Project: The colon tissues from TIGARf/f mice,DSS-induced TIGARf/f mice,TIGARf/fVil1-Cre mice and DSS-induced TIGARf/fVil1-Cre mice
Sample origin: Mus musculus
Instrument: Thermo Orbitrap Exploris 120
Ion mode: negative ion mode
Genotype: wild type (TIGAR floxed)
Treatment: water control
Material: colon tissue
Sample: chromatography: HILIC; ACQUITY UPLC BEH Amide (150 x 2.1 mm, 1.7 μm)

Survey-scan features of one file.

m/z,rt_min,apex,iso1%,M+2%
265.181,1.39,1.5e5,-,-
870.513,1.39,1.4e5,-,-
871.513,1.39,1.3e5,-,-
277.144,1.40,7.8e5,-,-
313.238,1.40,7.6e5,19,-
758.536,1.40,5.5e5,-,-
791.522,1.40,4.5e5,-,-
804.360,1.40,4.2e5,-,-
341.269,1.40,2.7e5,-,-
263.165,1.40,2.4e5,-,-
256.062,1.40,2.4e5,-,-
243.197,1.40,2.4e5,-,-
323.223,1.40,2.3e5,-,-
764.487,1.40,2.2e5,-,-
756.518,1.40,2.2e5,-,-
285.135,1.40,1.5e5,-,-
307.155,1.40,1.5e5,-,-
323.259,1.40,1.4e5,-,-
229.181,1.40,1.2e5,-,-
811.549,1.40,9.8e5,50,18
257.139,1.40,6.7e5,-,-
427.197,1.40,6.0e5,28,-
609.341,1.40,5.7e5,40,-
587.360,1.40,5.4e5,45,-
356.171,1.40,5.2e5,17,42
71.014,1.40,4.8e5,-,-
855.505,1.40,4.4e5,50,-
391.152,1.40,4.1e5,-,-
351.133,1.40,4.0e5,21,34
530.320,1.40,3.0e5,-,-
857.517,1.40,2.8e5,57,-
881.516,1.40,2.8e5,-,-
190.051,1.40,2.1e5,-,-
159.056,1.40,2.1e5,-,-
409.116,1.40,2.0e5,-,-
394.127,1.40,1.8e5,-,-
865.519,1.40,1.7e5,-,-
815.580,1.40,1.7e5,-,-
410.115,1.40,1.6e5,-,-
463.131,1.40,1.6e5,-,-
